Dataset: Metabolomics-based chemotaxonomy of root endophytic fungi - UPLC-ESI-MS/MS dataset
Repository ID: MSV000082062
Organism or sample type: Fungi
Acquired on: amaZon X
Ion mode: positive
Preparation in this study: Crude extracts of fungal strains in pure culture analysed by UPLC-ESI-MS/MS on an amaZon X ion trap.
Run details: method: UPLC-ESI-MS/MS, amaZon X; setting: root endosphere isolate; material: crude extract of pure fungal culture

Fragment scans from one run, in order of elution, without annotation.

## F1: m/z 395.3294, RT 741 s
389.678, 91 | 379.077, 102 | 378.220, 179 | 377.242, 999 | 376.871, 92 | 376.283, 456 | 375.278, 468 | 349.110, 103
337.261, 102 | 325.217, 218 | 323.071, 142 | 311.183, 887 | 309.164, 138 | 307.235, 264 | 297.165, 204 | 294.256, 115
293.141, 450 | 281.024, 111 | 278.130, 135 | 271.167, 149 | 269.237, 368 | 267.202, 169 | 253.074, 94 | 251.109, 406
249.171, 111 | 241.146, 155 | 227.029, 121 | 197.151, 92

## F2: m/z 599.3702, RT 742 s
589.375, 233 | 583.440, 638 | 582.475, 632 | 581.300, 999 | 580.588, 324 | 580.262, 849 | 579.244, 326 | 562.302, 256
555.252, 851 | 554.202, 256 | 553.332, 535 | 552.169, 248 | 512.235, 425 | 509.179, 246 | 493.101, 239 | 462.242, 248
449.234, 218 | 443.268, 313 | 427.180, 218 | 423.163, 211 | 415.134, 282 | 413.169, 325 | 405.269, 236 | 377.274, 421
371.266, 227 | 315.185, 268 | 270.241, 221 | 209.102, 270

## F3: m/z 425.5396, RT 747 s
409.200, 85 | 408.230, 391 | 407.251, 999 | 406.277, 251 | 404.396, 59 | 397.283, 75 | 389.223, 187 | 381.269, 68
379.326, 146 | 364.278, 59 | 350.210, 47 | 337.250, 65 | 327.225, 57 | 323.149, 62 | 321.240, 60 | 319.305, 64
313.098, 58 | 301.104, 156 | 299.188, 57 | 285.128, 177 | 283.141, 78 | 267.102, 64 | 255.142, 69 | 231.150, 148
230.095, 98 | 229.134, 50 | 189.048, 64 | 159.130, 60

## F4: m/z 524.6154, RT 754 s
508.538, 19 | 481.177, 36 | 480.256, 37 | 479.202, 47 | 465.247, 16 | 438.897, 16 | 427.810, 18 | 405.243, 36
390.162, 23 | 387.160, 39 | 384.104, 16 | 370.428, 16 | 365.155, 16 | 361.188, 31 | 360.711, 68 | 360.190, 382
359.692, 453 | 359.212, 825 | 358.195, 80 | 357.686, 43 | 333.100, 19 | 332.176, 27 | 331.316, 60 | 314.252, 198
313.267, 999 | 304.054, 16 | 240.170, 44 | 223.022, 18

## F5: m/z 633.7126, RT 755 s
617.313, 524 | 616.360, 471 | 616.193, 386 | 614.313, 641 | 609.958, 549 | 606.391, 380 | 596.255, 316 | 594.334, 457
589.333, 411 | 584.282, 445 | 573.380, 454 | 570.398, 302 | 554.272, 422 | 547.153, 318 | 545.266, 999 | 520.209, 418
472.303, 332 | 437.174, 292 | 401.130, 449 | 382.772, 364 | 378.931, 471 | 375.093, 662 | 327.366, 359 | 321.193, 321
307.255, 294 | 260.116, 569 | 256.928, 462 | 256.074, 877

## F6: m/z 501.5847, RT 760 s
497.991, 326 | 485.061, 302 | 484.244, 232 | 483.248, 999 | 482.374, 901 | 481.381, 764 | 479.167, 459 | 476.147, 417
466.272, 282 | 459.773, 339 | 457.490, 273 | 457.235, 734 | 454.310, 370 | 439.308, 385 | 439.116, 390 | 436.153, 487
429.396, 422 | 418.084, 403 | 413.213, 348 | 396.210, 260 | 367.178, 512 | 360.272, 287 | 305.053, 512 | 258.084, 522
244.083, 559 | 209.053, 238 | 184.040, 537 | 171.209, 389

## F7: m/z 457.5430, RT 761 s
452.180, 156 | 441.256, 157 | 440.309, 312 | 439.266, 999 | 438.266, 483 | 437.363, 617 | 436.408, 450 | 426.775, 194
422.218, 278 | 421.223, 641 | 413.237, 127 | 411.232, 232 | 409.363, 447 | 395.253, 169 | 394.310, 130 | 393.263, 164
376.110, 661 | 363.303, 121 | 337.176, 186 | 321.125, 124 | 315.247, 129 | 297.085, 148 | 247.061, 313 | 245.012, 205
203.081, 153 | 198.917, 208 | 193.117, 128 | 171.163, 183

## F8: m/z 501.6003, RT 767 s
485.262, 829 | 484.397, 999 | 483.348, 367 | 482.453, 261 | 482.258, 594 | 478.283, 183 | 468.296, 202 | 466.368, 281
462.752, 215 | 456.382, 186 | 452.113, 230 | 441.152, 525 | 440.285, 198 | 438.044, 413 | 435.996, 294 | 429.333, 171
419.141, 210 | 415.241, 173 | 395.409, 191 | 395.156, 469 | 375.303, 217 | 361.155, 352 | 333.079, 172 | 312.936, 492
305.175, 228 | 286.960, 238 | 232.081, 186 | 218.928, 171

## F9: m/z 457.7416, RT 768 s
441.231, 36 | 440.416, 11 | 439.312, 36 | 438.317, 14 | 427.239, 13 | 421.234, 21 | 413.097, 21 | 411.410, 14
398.198, 10 | 397.084, 11 | 381.992, 14 | 380.210, 11 | 376.058, 18 | 367.404, 188 | 366.412, 999 | 345.898, 15
330.990, 11 | 311.080, 10 | 300.147, 15 | 294.240, 10 | 290.189, 13 | 262.053, 13 | 218.988, 17 | 213.099, 55
212.220, 229 | 198.095, 14 | 154.053, 13

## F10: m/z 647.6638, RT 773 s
645.411, 415 | 631.502, 340 | 631.152, 510 | 630.468, 463 | 629.561, 451 | 629.209, 371 | 628.347, 695 | 622.668, 276
609.256, 228 | 605.165, 237 | 601.397, 265 | 601.224, 244 | 597.513, 256 | 591.340, 567 | 589.427, 223 | 587.271, 281
536.271, 222 | 506.202, 255 | 442.249, 336 | 441.363, 999 | 440.966, 409 | 435.167, 265 | 386.190, 378 | 385.240, 929
368.069, 344 | 347.195, 421 | 343.193, 290 | 333.168, 262

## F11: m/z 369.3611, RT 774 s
365.020, 214 | 355.809, 179 | 353.053, 256 | 352.244, 453 | 351.831, 302 | 351.256, 999 | 349.270, 611 | 348.033, 301
345.715, 187 | 340.397, 226 | 339.085, 182 | 333.053, 272 | 323.178, 201 | 322.085, 181 | 309.244, 815 | 295.084, 178
283.303, 348 | 273.234, 372 | 269.099, 286 | 255.310, 207 | 228.206, 228 | 217.019, 245 | 203.065, 659 | 183.022, 195
174.865, 238 | 163.147, 274 | 159.027, 187 | 131.143, 265

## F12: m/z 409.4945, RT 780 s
392.287, 218 | 391.269, 999 | 390.158, 71 | 373.217, 74 | 366.284, 111 | 365.267, 450 | 321.213, 178 | 307.203, 177
303.121, 108 | 295.171, 65 | 285.129, 304 | 284.148, 372 | 283.170, 124 | 281.167, 58 | 268.217, 60 | 267.148, 356
265.130, 196 | 249.139, 97 | 239.057, 59 | 237.136, 105 | 227.112, 64 | 225.106, 118 | 223.067, 228 | 205.215, 62
199.104, 68 | 195.122, 68 | 187.059, 70 | 173.077, 59

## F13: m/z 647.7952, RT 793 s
639.327, 177 | 631.805, 414 | 629.929, 918 | 617.334, 206 | 612.444, 881 | 611.444, 947 | 611.248, 999 | 607.153, 141
605.366, 176 | 596.365, 172 | 591.465, 399 | 529.459, 475 | 522.366, 398 | 504.084, 153 | 489.454, 149 | 447.459, 179
441.129, 738 | 436.959, 235 | 419.303, 184 | 385.361, 500 | 371.085, 152 | 368.053, 139 | 361.147, 149 | 334.148, 224
331.272, 158 | 293.209, 251 | 291.015, 189 | 207.022, 146

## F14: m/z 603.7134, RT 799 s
601.156, 711 | 595.237, 732 | 593.163, 534 | 587.502, 833 | 586.323, 630 | 585.396, 999 | 584.265, 974 | 583.881, 503
582.085, 523 | 567.199, 723 | 561.228, 482 | 559.477, 626 | 559.244, 621 | 554.272, 443 | 547.246, 478 | 530.263, 712
525.401, 440 | 523.335, 605 | 517.272, 450 | 496.866, 489 | 474.459, 516 | 452.430, 439 | 441.312, 635 | 358.179, 548
350.227, 441 | 319.241, 602 | 289.303, 539 | 278.178, 437

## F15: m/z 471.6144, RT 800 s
467.428, 103 | 454.992, 574 | 451.772, 766 | 442.178, 171 | 435.372, 127 | 427.334, 176 | 423.272, 168 | 412.422, 499
391.348, 999 | 389.053, 105 | 384.772, 509 | 383.110, 163 | 362.991, 469 | 361.271, 106 | 351.217, 320 | 343.030, 442
301.991, 287 | 298.053, 306 | 290.178, 387 | 285.801, 166 | 279.114, 109 | 261.178, 131 | 257.990, 122 | 223.928, 118
213.928, 582 | 172.155, 406 | 157.991, 585 | 142.894, 164

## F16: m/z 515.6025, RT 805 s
507.818, 27 | 436.299, 61 | 435.288, 252 | 428.289, 13 | 427.203, 44 | 412.193, 11 | 411.234, 35 | 397.265, 24
396.326, 202 | 395.311, 999 | 392.336, 18 | 391.280, 30 | 375.209, 13 | 353.272, 16 | 348.244, 27 | 347.267, 93
238.993, 23 | 195.151, 19

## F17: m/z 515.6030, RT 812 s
499.584, 29 | 499.365, 74 | 498.453, 36 | 498.236, 70 | 497.313, 271 | 496.395, 38 | 482.867, 21 | 479.217, 30
478.312, 21 | 469.161, 43 | 457.471, 21 | 436.244, 122 | 435.297, 485 | 427.148, 42 | 422.661, 38 | 417.152, 23
413.309, 22 | 411.315, 31 | 397.285, 31 | 396.289, 260 | 395.325, 999 | 387.273, 21 | 347.262, 47 | 339.144, 24
333.200, 24 | 298.960, 26 | 256.258, 41 | 239.051, 36

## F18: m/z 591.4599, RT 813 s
589.528, 191 | 589.360, 999 | 575.389, 164 | 574.334, 377 | 573.336, 673 | 572.290, 209 | 571.311, 311 | 531.289, 316
510.262, 125 | 464.128, 113 | 463.215, 136 | 447.316, 203 | 424.151, 121 | 423.214, 633 | 413.297, 223 | 379.249, 143
363.180, 282 | 339.338, 118 | 337.258, 272 | 336.096, 219 | 335.229, 125 | 311.047, 257 | 309.165, 149 | 294.085, 197
293.193, 441 | 279.129, 131 | 266.167, 122 | 235.124, 162

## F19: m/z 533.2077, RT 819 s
531.363, 26 | 515.209, 32 | 513.347, 45 | 474.312, 126 | 473.321, 390 | 456.420, 28 | 455.272, 70 | 453.230, 69
452.331, 54 | 451.261, 32 | 366.193, 183 | 365.217, 999 | 338.200, 89 | 337.196, 585 | 321.232, 44 | 320.294, 30
319.247, 87 | 306.172, 28 | 305.180, 275 | 304.180, 27 | 253.136, 160 | 251.063, 65 | 237.102, 109 | 236.088, 748
235.117, 232 | 221.032, 117 | 195.045, 91 | 179.025, 85

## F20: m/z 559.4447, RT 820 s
557.224, 11 | 481.281, 11 | 480.286, 55 | 479.318, 259 | 471.210, 22 | 455.344, 60 | 441.392, 45 | 440.342, 245
439.339, 999 | 435.266, 20 | 395.326, 10 | 391.271, 31 | 379.806, 14 | 378.763, 84 | 378.292, 294 | 347.198, 19
265.099, 12 | 239.051, 40 | 194.988, 12

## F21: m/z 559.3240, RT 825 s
539.502, 13 | 499.430, 11 | 481.230, 14 | 480.275, 63 | 479.285, 228 | 471.278, 28 | 456.427, 11 | 455.309, 34
445.454, 14 | 441.294, 45 | 440.336, 185 | 439.318, 999 | 398.928, 14 | 395.343, 16 | 391.278, 22 | 379.322, 14
378.722, 73 | 378.268, 88 | 364.958, 13 | 239.095, 45

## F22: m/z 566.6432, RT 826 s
551.364, 134 | 549.401, 212 | 548.255, 64 | 542.116, 82 | 537.265, 75 | 521.241, 69 | 520.142, 66 | 509.301, 63
493.356, 66 | 492.180, 61 | 436.334, 73 | 428.282, 81 | 415.074, 87 | 407.272, 105 | 395.150, 71 | 388.699, 321
388.239, 294 | 387.744, 421 | 387.231, 781 | 386.288, 97 | 385.743, 373 | 369.241, 74 | 357.104, 96 | 355.131, 143
342.324, 133 | 341.309, 999 | 330.992, 65 | 199.147, 66

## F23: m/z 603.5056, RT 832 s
524.402, 47 | 523.340, 214 | 515.086, 13 | 499.415, 32 | 485.330, 40 | 484.360, 232 | 483.821, 14 | 483.344, 999
479.396, 12 | 265.082, 12 | 239.087, 25

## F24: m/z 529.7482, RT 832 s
516.272, 389 | 514.366, 563 | 511.679, 140 | 511.046, 999 | 495.303, 160 | 483.491, 186 | 482.084, 239 | 473.240, 181
470.272, 504 | 468.178, 305 | 467.084, 164 | 463.085, 157 | 455.087, 296 | 448.209, 172 | 421.124, 205 | 417.335, 166
403.303, 141 | 394.366, 183 | 330.127, 150 | 318.303, 255 | 301.302, 186 | 279.178, 156 | 274.241, 316 | 259.147, 271
251.209, 197 | 229.084, 172 | 221.147, 280 | 185.178, 153

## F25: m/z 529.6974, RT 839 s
513.341, 303 | 512.476, 999 | 512.041, 258 | 511.416, 504 | 511.086, 199 | 510.525, 163 | 510.336, 870 | 495.320, 164
494.377, 164 | 487.396, 255 | 483.308, 815 | 471.179, 522 | 469.355, 211 | 465.124, 161 | 456.118, 304 | 451.211, 169
411.235, 248 | 391.384, 282 | 390.366, 172 | 349.122, 327 | 344.084, 166 | 315.131, 361 | 302.346, 217 | 272.238, 448
271.251, 752 | 270.180, 594 | 261.134, 164 | 252.111, 208

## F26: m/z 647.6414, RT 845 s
645.553, 16 | 645.282, 15 | 593.344, 17 | 592.366, 65 | 591.331, 99 | 568.372, 40 | 567.378, 103 | 543.318, 25
536.243, 12 | 529.371, 25 | 528.346, 249 | 527.343, 999 | 491.348, 15 | 484.333, 13 | 483.368, 18 | 442.249, 71
441.269, 225 | 423.175, 19 | 402.866, 12 | 386.251, 26 | 385.228, 95 | 347.144, 53 | 330.091, 13 | 329.165, 35
291.049, 24 | 273.011, 16 | 265.182, 10 | 235.035, 26

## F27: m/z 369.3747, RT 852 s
351.195, 741 | 349.335, 327 | 333.205, 258 | 324.237, 264 | 323.205, 999 | 313.146, 299 | 309.215, 396 | 281.191, 280
271.221, 187 | 270.180, 591 | 269.200, 605 | 263.225, 165 | 255.151, 413 | 245.144, 472 | 239.157, 190 | 231.189, 211
230.205, 182 | 229.147, 375 | 227.228, 778 | 215.232, 225 | 213.178, 355 | 203.160, 312 | 201.099, 178 | 199.069, 251
187.101, 429 | 171.025, 181 | 163.123, 192 | 145.062, 303

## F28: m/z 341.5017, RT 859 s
285.180, 430 | 272.228, 96 | 271.182, 336 | 259.194, 426 | 257.151, 254 | 245.155, 330 | 243.207, 249 | 232.175, 123
231.171, 817 | 229.048, 220 | 219.196, 96 | 218.183, 155 | 217.144, 999 | 203.140, 778 | 191.219, 328 | 189.121, 428
177.153, 348 | 175.145, 208 | 163.182, 589 | 161.099, 318 | 149.165, 406 | 137.129, 114 | 135.148, 188 | 123.110, 170
121.105, 208 | 119.082, 266 | 109.146, 141 | 107.109, 175

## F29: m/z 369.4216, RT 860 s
351.224, 999 | 333.263, 129 | 324.299, 211 | 323.315, 790 | 313.067, 155 | 309.187, 370 | 307.211, 136 | 299.122, 163
281.242, 124 | 273.163, 219 | 271.212, 270 | 270.239, 435 | 269.218, 493 | 268.178, 131 | 267.148, 220 | 255.106, 174
245.109, 273 | 241.188, 292 | 227.062, 304 | 217.165, 136 | 213.071, 144 | 199.074, 180 | 187.110, 228 | 185.097, 147
184.155, 124 | 177.031, 138 | 175.108, 166 | 145.102, 139

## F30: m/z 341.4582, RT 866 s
323.295, 289 | 322.296, 999 | 305.207, 131 | 304.285, 788 | 285.205, 210 | 271.176, 148 | 259.208, 100 | 257.195, 133
255.200, 68 | 245.203, 274 | 231.144, 329 | 217.193, 335 | 205.235, 90 | 203.136, 195 | 191.104, 163 | 189.160, 231
177.171, 161 | 175.139, 109 | 163.165, 201 | 161.114, 101 | 149.115, 123 | 137.107, 93 | 135.142, 113 | 123.114, 93
121.123, 113 | 119.060, 74 | 109.105, 91 | 107.142, 81

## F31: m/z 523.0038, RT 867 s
504.149, 19 | 481.522, 16 | 477.237, 12 | 463.060, 11 | 451.368, 18 | 435.210, 20 | 412.236, 19 | 392.153, 11
381.186, 17 | 343.119, 25 | 315.084, 20 | 299.348, 229 | 298.344, 999 | 296.297, 29 | 272.053, 15 | 271.269, 139
270.318, 973 | 268.194, 48 | 266.279, 12 | 266.077, 31 | 246.772, 18 | 208.209, 12 | 183.959, 21 | 183.022, 14
157.084, 13

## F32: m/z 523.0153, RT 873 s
520.463, 24 | 519.369, 24 | 506.443, 38 | 505.293, 92 | 504.597, 21 | 504.382, 75 | 503.270, 26 | 477.331, 52
475.212, 33 | 465.322, 34 | 439.159, 92 | 430.866, 26 | 412.754, 23 | 395.255, 31 | 384.190, 25 | 365.169, 22
319.097, 28 | 299.346, 226 | 298.320, 999 | 297.166, 25 | 296.319, 53 | 283.177, 22 | 271.323, 95 | 270.317, 872
267.113, 23 | 266.124, 93 | 265.058, 20 | 151.167, 58

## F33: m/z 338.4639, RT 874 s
322.305, 151 | 321.271, 999 | 304.281, 196 | 303.268, 992 | 296.239, 47 | 282.232, 72 | 268.287, 64 | 265.293, 78
254.226, 129 | 253.033, 46 | 237.158, 52 | 233.201, 95 | 223.094, 59 | 209.153, 60 | 205.202, 96 | 198.185, 52
191.142, 73 | 184.136, 55 | 177.184, 97 | 173.096, 61 | 163.171, 115 | 156.141, 98 | 149.095, 83 | 139.004, 45
125.087, 52 | 123.145, 103 | 121.086, 118 | 107.092, 59

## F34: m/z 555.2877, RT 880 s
553.731, 221 | 538.419, 788 | 536.440, 563 | 535.235, 586 | 520.679, 237 | 512.269, 298 | 511.175, 999 | 509.415, 269
509.234, 178 | 495.151, 303 | 493.427, 301 | 467.273, 231 | 449.076, 519 | 423.133, 193 | 361.167, 194 | 347.091, 392
346.129, 257 | 313.097, 411 | 312.329, 220 | 301.209, 262 | 298.264, 883 | 297.336, 170 | 281.140, 215 | 255.168, 246
234.991, 223 | 231.209, 177 | 214.990, 179 | 171.022, 230

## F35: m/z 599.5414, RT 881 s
597.234, 117 | 583.340, 234 | 582.337, 158 | 581.343, 296 | 580.523, 202 | 579.590, 378 | 562.117, 109 | 556.292, 119
555.187, 427 | 554.338, 133 | 553.243, 131 | 545.589, 131 | 543.367, 133 | 537.223, 183 | 527.602, 118 | 512.359, 119
511.304, 173 | 456.459, 132 | 433.179, 214 | 432.212, 999 | 417.301, 128 | 400.349, 119 | 399.288, 987 | 371.199, 221
351.136, 112 | 345.134, 115 | 340.278, 139 | 331.164, 161

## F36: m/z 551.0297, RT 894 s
535.378, 624 | 534.649, 34 | 534.225, 99 | 533.264, 390 | 532.225, 31 | 521.223, 26 | 507.189, 40 | 506.277, 32
505.400, 20 | 491.203, 23 | 483.144, 27 | 467.108, 23 | 466.152, 31 | 465.187, 96 | 433.402, 33 | 426.056, 21
425.167, 57 | 395.194, 27 | 394.436, 20 | 393.221, 31 | 340.994, 46 | 299.354, 212 | 299.048, 40 | 298.324, 999
287.107, 39 | 239.291, 23 | 224.991, 20 | 183.138, 25

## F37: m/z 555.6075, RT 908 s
553.850, 130 | 539.286, 355 | 538.471, 146 | 538.258, 327 | 537.338, 572 | 536.493, 999 | 529.990, 172 | 521.317, 203
520.492, 176 | 512.132, 184 | 511.215, 484 | 499.366, 189 | 493.150, 167 | 455.214, 119 | 451.056, 166 | 426.209, 186
423.991, 131 | 408.038, 308 | 407.302, 171 | 405.209, 197 | 399.279, 186 | 389.101, 158 | 388.397, 116 | 355.186, 239
328.070, 207 | 310.198, 227 | 270.299, 233 | 155.053, 153

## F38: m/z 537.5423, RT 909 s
529.334, 56 | 521.348, 59 | 520.314, 71 | 519.561, 57 | 519.302, 36 | 518.662, 46 | 518.423, 122 | 506.239, 42
497.174, 102 | 496.064, 35 | 491.241, 78 | 453.104, 102 | 426.201, 44 | 425.226, 58 | 424.360, 39 | 387.108, 34
367.012, 46 | 351.180, 66 | 313.128, 35 | 283.346, 34 | 281.044, 147 | 274.056, 64 | 256.070, 117 | 255.093, 999
239.144, 45 | 213.135, 134 | 197.110, 120 | 195.089, 67

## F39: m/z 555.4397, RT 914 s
538.379, 213 | 537.393, 521 | 536.469, 603 | 521.482, 274 | 519.440, 107 | 512.123, 149 | 511.258, 999 | 508.451, 162
496.272, 175 | 495.379, 98 | 455.416, 93 | 413.301, 122 | 408.989, 165 | 407.918, 158 | 400.959, 123 | 394.208, 173
385.178, 104 | 371.184, 191 | 367.053, 190 | 358.335, 100 | 348.280, 148 | 347.116, 84 | 343.272, 90 | 329.115, 137
327.135, 350 | 298.202, 171 | 287.984, 85 | 275.116, 91

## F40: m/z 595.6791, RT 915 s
578.448, 22 | 577.233, 74 | 537.280, 18 | 512.258, 12 | 511.180, 21 | 509.301, 48 | 469.188, 23 | 347.030, 11
315.142, 20 | 314.144, 166 | 313.180, 999 | 287.147, 10 | 273.144, 13 | 271.138, 147 | 257.112, 12 | 256.215, 15
255.130, 268 | 243.175, 15 | 214.053, 11 | 213.034, 26 | 171.143, 14

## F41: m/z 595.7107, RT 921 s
579.306, 24 | 578.455, 21 | 578.122, 22 | 577.239, 186 | 576.587, 14 | 551.195, 17 | 538.218, 12 | 537.436, 13
511.179, 43 | 510.142, 11 | 509.286, 13 | 509.155, 27 | 469.156, 39 | 441.203, 18 | 331.118, 28 | 315.199, 41
314.165, 187 | 313.169, 999 | 273.161, 11 | 272.108, 20 | 271.078, 211 | 256.146, 20 | 255.116, 244 | 243.123, 15
232.991, 12 | 213.111, 31

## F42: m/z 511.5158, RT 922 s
500.303, 183 | 495.317, 265 | 495.127, 364 | 494.371, 206 | 493.358, 808 | 467.210, 999 | 466.259, 202 | 452.396, 227
449.241, 210 | 449.083, 193 | 447.898, 175 | 443.161, 258 | 440.259, 228 | 436.359, 212 | 425.205, 217 | 379.092, 243
371.299, 284 | 362.272, 253 | 355.422, 189 | 354.742, 289 | 335.135, 190 | 327.235, 182 | 327.045, 495 | 324.335, 216
303.138, 264 | 283.051, 638 | 255.064, 180 | 199.022, 236

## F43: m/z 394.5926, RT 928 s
377.332, 16 | 324.197, 89 | 323.235, 407 | 322.208, 273 | 310.178, 27 | 308.233, 64 | 295.348, 12 | 283.157, 18
282.135, 98 | 269.200, 46 | 268.159, 146 | 252.152, 57 | 237.178, 18 | 227.273, 19 | 226.178, 19 | 213.237, 14
211.193, 18 | 210.055, 31 | 209.117, 13 | 198.993, 17 | 197.147, 12 | 170.060, 13 | 159.178, 13 | 135.049, 95
134.081, 999 | 133.085, 33 | 118.114, 12 | 117.029, 16

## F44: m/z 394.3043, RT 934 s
375.294, 56 | 336.255, 37 | 335.242, 139 | 323.267, 53 | 310.213, 24 | 309.143, 67 | 291.196, 49 | 283.170, 41
281.189, 27 | 270.146, 35 | 269.138, 399 | 268.145, 999 | 267.180, 225 | 265.172, 39 | 253.114, 24 | 251.122, 74
249.122, 28 | 227.091, 24 | 225.118, 32 | 223.176, 26 | 215.084, 23 | 213.112, 40 | 211.132, 85 | 199.132, 77
183.140, 22 | 173.090, 28 | 171.142, 31 | 134.109, 104

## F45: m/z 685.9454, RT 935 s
683.418, 999 | 680.479, 325 | 677.272, 150 | 675.805, 180 | 675.366, 167 | 669.302, 228 | 665.241, 155 | 644.191, 142
629.421, 327 | 625.195, 405 | 599.207, 463 | 587.366, 132 | 563.428, 169 | 555.463, 187 | 554.366, 111 | 549.304, 136
515.476, 219 | 489.866, 242 | 473.430, 151 | 433.149, 120 | 415.084, 115 | 405.159, 314 | 399.398, 174 | 357.087, 115
354.023, 151 | 331.146, 247 | 246.991, 114 | 215.084, 135

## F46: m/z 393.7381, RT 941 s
376.246, 21 | 375.281, 67 | 336.209, 51 | 335.293, 84 | 323.239, 135 | 322.154, 77 | 310.219, 23 | 309.182, 77
283.263, 47 | 282.127, 24 | 270.145, 49 | 269.153, 346 | 268.150, 999 | 267.144, 150 | 265.187, 28 | 252.220, 20
251.176, 79 | 250.126, 19 | 249.081, 21 | 241.162, 36 | 239.159, 41 | 228.209, 24 | 227.112, 32 | 225.134, 36
213.135, 35 | 211.111, 97 | 199.091, 80 | 134.082, 205

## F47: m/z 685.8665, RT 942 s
675.335, 137 | 669.459, 95 | 644.235, 268 | 643.260, 257 | 642.491, 81 | 618.522, 77 | 615.380, 134 | 613.177, 170
601.117, 95 | 600.164, 139 | 599.353, 113 | 599.208, 999 | 581.150, 75 | 555.084, 140 | 515.217, 102 | 511.271, 202
493.344, 149 | 452.866, 458 | 449.155, 215 | 438.161, 107 | 433.303, 95 | 430.695, 111 | 429.180, 210 | 405.155, 147
389.209, 82 | 371.198, 129 | 355.116, 87 | 346.272, 146

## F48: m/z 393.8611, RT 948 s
375.236, 83 | 337.174, 34 | 336.272, 57 | 335.199, 122 | 323.222, 128 | 322.239, 103 | 309.213, 58 | 297.280, 40
291.218, 35 | 283.259, 40 | 282.163, 42 | 270.108, 52 | 269.126, 399 | 268.145, 999 | 267.120, 190 | 253.144, 42
252.167, 33 | 251.138, 66 | 239.179, 35 | 227.186, 65 | 225.160, 38 | 213.128, 46 | 211.126, 107 | 209.123, 32
199.116, 94 | 185.154, 35 | 135.102, 35 | 134.079, 350

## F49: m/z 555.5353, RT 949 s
553.348, 307 | 552.384, 208 | 551.367, 94 | 551.213, 278 | 538.312, 156 | 537.458, 597 | 536.991, 108 | 536.513, 688
517.427, 149 | 512.222, 119 | 511.220, 999 | 509.305, 159 | 496.486, 103 | 493.162, 152 | 478.370, 114 | 476.555, 91
468.217, 101 | 467.213, 420 | 423.107, 173 | 409.007, 107 | 407.978, 680 | 405.130, 104 | 371.146, 311 | 354.370, 99
347.093, 110 | 327.244, 132 | 298.212, 271 | 281.135, 125

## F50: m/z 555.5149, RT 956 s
553.240, 263 | 551.352, 266 | 539.210, 695 | 537.355, 406 | 536.985, 201 | 536.623, 208 | 536.394, 256 | 518.549, 282
513.333, 224 | 512.264, 380 | 511.193, 877 | 493.161, 277 | 468.266, 272 | 453.163, 205 | 423.198, 375 | 408.965, 248
407.983, 999 | 405.101, 265 | 371.044, 307 | 347.165, 309 | 340.151, 213 | 329.299, 230 | 327.122, 420 | 270.207, 183
257.053, 198 | 240.184, 218 | 222.071, 244 | 199.101, 211

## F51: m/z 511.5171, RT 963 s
495.244, 999 | 494.341, 557 | 493.118, 229 | 492.431, 323 | 483.168, 216 | 467.449, 251 | 467.145, 654 | 465.399, 287
439.400, 222 | 423.147, 303 | 411.150, 271 | 405.138, 463 | 387.210, 266 | 385.116, 256 | 377.131, 299 | 328.167, 528
327.203, 613 | 325.169, 720 | 317.173, 250 | 298.039, 324 | 284.137, 359 | 283.175, 544 | 259.039, 323 | 258.044, 218
256.240, 263 | 233.060, 267 | 230.001, 264 | 216.053, 307
